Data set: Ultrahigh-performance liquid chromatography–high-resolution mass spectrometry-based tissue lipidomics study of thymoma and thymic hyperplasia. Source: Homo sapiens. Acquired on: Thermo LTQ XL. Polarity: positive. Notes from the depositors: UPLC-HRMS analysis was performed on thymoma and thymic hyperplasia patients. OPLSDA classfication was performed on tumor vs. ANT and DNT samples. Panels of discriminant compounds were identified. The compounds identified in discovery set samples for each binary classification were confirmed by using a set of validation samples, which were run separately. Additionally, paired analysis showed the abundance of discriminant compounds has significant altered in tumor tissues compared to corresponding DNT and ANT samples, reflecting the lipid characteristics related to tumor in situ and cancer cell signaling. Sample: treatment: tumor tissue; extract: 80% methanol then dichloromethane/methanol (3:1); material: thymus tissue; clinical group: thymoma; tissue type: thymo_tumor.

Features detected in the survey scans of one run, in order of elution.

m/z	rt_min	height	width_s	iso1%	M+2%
132.102	0.23	8.0e4	10	-	-
384.336	0.27	1.4e4	18	-	-
384.357	0.34	1.1e4	11	24	-
138.055	0.40	6.2e4	13	-	-
767.686	0.43	3.8e4	3	42	-
422.303	0.43	3.0e4	7	15	-
1011.942	0.43	2.4e4	4	-	-
1011.340	0.43	1.7e4	3	-	-
675.675	0.43	1.6e4	3	-	-
1012.141	0.43	1.3e4	4	-	-
412.378	0.43	1.3e4	10	-	-
356.352	0.43	8.6e3	24	-	-
415.388	0.45	9.6e3	3	-	-
388.253	0.48	6.3e4	6	-	-
232.154	0.48	5.6e4	6	-	-
432.279	0.48	5.4e4	5	-	-
384.352	0.48	4.8e4	6	32	-
156.132	0.48	3.8e4	7	-	-
248.149	0.48	3.5e4	5	-	-
229.155	0.48	1.9e4	12	-	-
128.017	0.48	1.9e4	6	-	-
269.088	0.50	5.3e4	5	-	-
358.206	0.50	3.0e4	10	-	-
388.258	0.50	2.9e4	7	-	-
243.183	0.50	2.8e4	4	-	-
476.304	0.50	2.2e4	4	-	-
437.234	0.50	1.9e4	4	-	-
344.232	0.50	1.7e4	5	-	-
338.328	0.50	1.6e4	8	-	-
246.170	0.50	9.2e3	7	-	-
261.131	0.51	1.0e5	4	-	-
111.091	0.51	8.1e4	4	-	-
349.183	0.51	7.8e4	4	-	-
233.100	0.51	6.3e4	4	-	-
344.227	0.51	6.3e4	6	-	-
409.188	0.51	4.7e4	5	-	-
280.092	0.51	4.5e4	8	-	-
136.048	0.51	3.6e4	5	-	-
291.070	0.51	3.5e4	6	-	-
205.097	0.51	3.1e4	11	-	-
393.208	0.51	3.0e4	6	-	-
169.058	0.51	2.4e4	5	-	-
118.084	0.51	2.2e4	5	-	-
216.923	0.51	2.2e4	4	-	-
399.147	0.51	1.5e4	4	-	-
160.134	0.51	1.5e4	10	-	-
275.142	0.51	1.3e4	6	-	-
104.416	0.51	1.1e4	4	-	-
369.136	0.51	1.0e4	5	-	-
103.799	0.51	9.8e3	6	-	-
453.208	0.52	8.1e4	5	-	-
152.022	0.52	7.2e4	4	-	-
105.103	0.52	6.1e4	8	-	-
300.202	0.52	4.2e4	8	-	-
232.897	0.52	3.6e4	6	-	-
497.233	0.52	3.3e4	6	-	-
453.216	0.52	3.2e4	5	-	-
121.974	0.52	2.9e4	4	-	-
307.044	0.52	2.4e4	9	-	-
306.264	0.52	2.3e4	8	-	-
191.040	0.52	2.2e4	5	-	-
201.933	0.52	2.2e4	6	-	-
217.105	0.52	2.1e4	7	-	-
207.014	0.52	2.1e4	5	-	-
130.050	0.52	2.1e4	9	-	-
541.259	0.52	2.0e4	5	-	-
338.333	0.52	1.8e4	14	-	-
310.913	0.52	1.7e4	4	-	-
176.066	0.52	1.7e4	4	-	-
256.176	0.52	1.7e4	12	-	-
497.241	0.52	1.6e4	7	-	-
120.102	0.52	1.6e4	8	-	-
132.074	0.52	1.4e4	5	-	-
194.139	0.52	1.4e4	4	-	-
207.149	0.52	1.4e4	5	-	-
219.084	0.52	1.4e4	4	-	-
177.000	0.52	1.3e4	4	-	-
336.050	0.52	1.3e4	6	-	-
110.026	0.52	1.3e4	6	-	-
321.934	0.52	1.3e4	4	-	-
132.098	0.52	1.2e4	5	-	-
315.518	0.52	1.2e4	6	-	-
259.113	0.52	1.2e4	9	-	-
792.728	0.52	1.1e4	4	-	-
154.880	0.52	1.1e4	4	-	-
170.033	0.54	8.2e4	5	-	-
352.024	0.54	5.6e4	5	-	-
114.892	0.54	4.6e4	7	-	-
200.068	0.54	4.3e4	4	-	-
129.066	0.54	4.2e4	9	-	-
242.926	0.54	3.3e4	4	-	-
409.167	0.54	3.2e4	5	-	-
248.871	0.54	2.6e4	4	-	-
296.066	0.54	2.5e4	6	-	-
184.094	0.54	2.4e4	4	-	-
226.953	0.54	1.9e4	4	-	-
966.265	0.54	1.8e4	6	-	-
164.909	0.54	1.7e4	4	-	-
243.918	0.54	1.6e4	5	-	-
618.411	0.54	1.6e4	7	-	-
